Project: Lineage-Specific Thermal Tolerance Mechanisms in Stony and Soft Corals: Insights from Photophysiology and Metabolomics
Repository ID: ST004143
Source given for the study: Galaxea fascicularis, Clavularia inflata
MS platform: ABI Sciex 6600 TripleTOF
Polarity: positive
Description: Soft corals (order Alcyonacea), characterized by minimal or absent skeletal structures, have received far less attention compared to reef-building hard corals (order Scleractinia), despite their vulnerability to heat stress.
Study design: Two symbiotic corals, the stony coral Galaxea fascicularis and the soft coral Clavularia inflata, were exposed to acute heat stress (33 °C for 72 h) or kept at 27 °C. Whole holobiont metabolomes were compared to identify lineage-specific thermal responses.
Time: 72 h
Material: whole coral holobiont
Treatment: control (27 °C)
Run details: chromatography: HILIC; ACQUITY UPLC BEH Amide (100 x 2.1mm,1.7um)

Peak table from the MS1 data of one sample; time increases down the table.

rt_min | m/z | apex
5.23 | 111.092 | 1.5e6
5.23 | 180.978 | 1.5e6
5.23 | 116.082 | 1.4e6
5.23 | 115.095 | 1.2e6
5.24 | 212.128 | 8.9e6
5.24 | 144.065 | 4.1e6
5.24 | 190.107 | 3.6e6
5.24 | 163.073 | 2.6e6
5.24 | 165.057 | 2.4e6
5.24 | 102.055 | 1.9e6
5.24 | 177.066 | 1.8e6
5.24 | 126.066 | 1.4e6
5.25 | 125.071 | 6.8e6
5.25 | 120.102 | 4.0e6
5.25 | 175.098 | 2.2e6
5.25 | 99.067 | 1.7e6
5.25 | 130.086 | 1.4e6
5.25 | 170.117 | 1.4e6
5.25 | 172.087 | 1.3e6
5.25 | 160.111 | 1.3e6
5.25 | 259.165 | 1.1e6
5.25 | 173.092 | 1.1e6
5.26 | 178.107 | 5.9e6
5.26 | 239.139 | 4.7e6
5.26 | 134.071 | 2.8e6
5.26 | 192.102 | 2.7e6
5.26 | 87.055 | 2.6e6
5.26 | 397.160 | 2.5e6
5.26 | 206.113 | 2.4e6
5.26 | 285.192 | 2.4e6
5.26 | 429.186 | 2.2e6
5.26 | 84.081 | 2.2e6
5.26 | 383.145 | 2.1e6
5.26 | 199.098 | 1.2e6
5.26 | 150.066 | 1.1e6
5.26 | 541.222 | 1.1e6
5.26 | 173.128 | 1.0e6
5.26 | 139.086 | 1.0e6
5.27 | 256.154 | 3.1e6
5.27 | 189.123 | 2.6e6
5.27 | 120.056 | 2.1e6
5.27 | 214.108 | 1.6e6
5.27 | 189.113 | 1.2e6
5.29 | 186.089 | 1.2e7
5.29 | 200.128 | 4.3e6
5.29 | 225.123 | 3.4e6
5.29 | 154.073 | 2.0e6
5.29 | 218.150 | 1.6e6
5.29 | 141.102 | 1.5e6
5.29 | 191.093 | 1.2e6
5.29 | 213.113 | 1.2e6
5.29 | 140.082 | 1.1e6
5.29 | 138.103 | 1.1e6
5.29 | 400.171 | 1.1e6
5.29 | 230.140 | 1.1e6
5.30 | 216.098 | 1.2e7
5.30 | 102.091 | 1.0e7
5.30 | 163.110 | 6.4e6
5.30 | 224.059 | 5.2e6
5.30 | 184.071 | 1.8e6
5.30 | 152.082 | 1.5e6
5.30 | 123.092 | 1.4e6
5.30 | 171.066 | 1.3e6
5.30 | 73.076 | 1.3e6
5.31 | 481.313 | 1.8e6
5.31 | 609.164 | 1.6e6
5.32 | 164.128 | 5.5e6
5.32 | 146.071 | 4.2e6
5.32 | 184.094 | 3.9e6
5.32 | 100.071 | 1.9e6
5.32 | 393.297 | 1.6e6
5.32 | 267.109 | 1.6e6
5.33 | 98.096 | 1.3e7
5.33 | 168.063 | 1.1e7
5.34 | 540.219 | 1.1e7
5.34 | 665.267 | 1.1e7
5.34 | 498.178 | 1.0e7
5.34 | 474.176 | 9.1e6
5.34 | 679.282 | 8.5e6
5.34 | 625.242 | 7.8e6
5.34 | 341.168 | 7.4e6
5.34 | 198.053 | 7.4e6
5.34 | 415.171 | 6.7e6
5.34 | 160.089 | 6.5e6
5.34 | 329.102 | 5.5e6
5.34 | 554.235 | 5.5e6
5.34 | 647.224 | 5.3e6
5.34 | 351.084 | 5.1e6
5.34 | 502.149 | 4.9e6
5.34 | 429.186 | 4.7e6
5.34 | 230.082 | 4.6e6
5.34 | 319.186 | 4.4e6
5.34 | 549.219 | 4.4e6
5.34 | 641.219 | 3.9e6
5.34 | 480.166 | 3.3e6
5.34 | 496.143 | 3.1e6
5.34 | 145.105 | 3.1e6
5.34 | 198.112 | 2.8e6
5.34 | 663.201 | 2.7e6
5.34 | 148.097 | 2.4e6
5.34 | 218.139 | 2.4e6
5.34 | 504.149 | 2.1e6
5.34 | 370.128 | 2.0e6
5.34 | 384.177 | 1.6e6
5.34 | 423.137 | 1.6e6
5.34 | 220.061 | 1.5e6
5.34 | 409.014 | 1.5e6
5.34 | 208.100 | 1.5e6
5.34 | 512.123 | 1.4e6
5.34 | 669.207 | 1.3e6
5.34 | 159.121 | 1.3e6
5.34 | 115.095 | 1.0e6
5.35 | 303.155 | 9.8e6
5.35 | 190.045 | 7.2e6
5.35 | 480.182 | 6.2e6
5.35 | 351.101 | 3.8e6
5.35 | 233.113 | 3.7e6
5.35 | 244.049 | 3.6e6
5.35 | 80.049 | 3.3e6
5.35 | 329.119 | 3.2e6
5.35 | 503.149 | 3.1e6
5.35 | 183.149 | 2.3e6
5.35 | 422.151 | 2.2e6
5.35 | 514.156 | 1.8e6
5.35 | 438.128 | 1.8e6
5.35 | 110.060 | 1.2e6
5.35 | 139.098 | 1.1e6
5.36 | 147.078 | 7.5e6
5.36 | 72.081 | 3.2e6
5.36 | 258.149 | 2.7e6
5.36 | 183.113 | 2.1e6
5.36 | 301.139 | 1.6e6
5.36 | 96.081 | 1.1e6
5.37 | 131.081 | 3.8e6
5.37 | 142.086 | 1.9e6
5.37 | 94.065 | 1.4e6
5.37 | 198.149 | 1.1e6
5.37 | 169.066 | 1.0e6
5.37 | 229.073 | 1.0e6
5.37 | 200.139 | 1.0e6
5.38 | 132.077 | 9.6e6
5.38 | 142.050 | 1.0e6
5.40 | 196.133 | 8.3e6
5.40 | 98.060 | 3.2e6
5.40 | 201.087 | 2.4e6
5.40 | 219.097 | 2.0e6
5.40 | 363.213 | 1.1e6
5.41 | 194.117 | 8.1e6
5.41 | 274.104 | 3.9e6
5.41 | 149.082 | 2.5e6
5.41 | 298.137 | 2.0e6
5.41 | 171.063 | 1.6e6
5.41 | 146.096 | 1.5e6
5.42 | 118.086 | 1.2e7
5.42 | 214.130 | 7.3e6
5.42 | 183.062 | 5.7e6
5.42 | 190.107 | 5.3e6
5.42 | 112.062 | 2.5e6
5.42 | 250.053 | 2.4e6
5.42 | 276.155 | 1.8e6
5.42 | 205.044 | 1.6e6
5.42 | 230.140 | 1.1e6
5.42 | 209.103 | 1.1e6
5.43 | 148.043 | 7.2e6
5.43 | 201.123 | 1.4e6
5.43 | 168.077 | 1.1e6
5.43 | 165.077 | 1.1e6
5.44 | 160.089 | 3.4e6
5.44 | 216.123 | 2.3e6
5.45 | 76.076 | 7.1e6
5.45 | 96.056 | 4.1e6
5.45 | 244.166 | 2.5e6
5.45 | 182.092 | 1.9e6
5.45 | 377.138 | 1.8e6
5.45 | 176.082 | 1.1e6
5.45 | 201.113 | 1.0e6
5.46 | 291.130 | 6.7e6
5.46 | 254.161 | 6.1e6
5.46 | 112.062 | 2.8e6
5.46 | 135.067 | 2.7e6
5.46 | 114.103 | 2.0e6
5.46 | 160.133 | 1.8e6
5.46 | 127.073 | 1.2e6
5.47 | 152.074 | 6.8e6
5.47 | 306.155 | 3.6e6
5.47 | 214.144 | 3.0e6
5.47 | 181.097 | 2.5e6
5.47 | 258.108 | 1.7e6
5.47 | 199.098 | 1.2e6
5.47 | 81.045 | 1.0e6
5.48 | 117.055 | 1.5e7
5.48 | 85.028 | 9.8e6
5.48 | 173.092 | 4.9e6
5.48 | 183.076 | 3.2e6
5.48 | 125.082 | 3.1e6
5.48 | 196.097 | 2.2e6
5.50 | 177.126 | 9.9e6
5.50 | 71.050 | 1.4e6
5.50 | 138.066 | 1.4e6
5.51 | 292.114 | 3.2e6
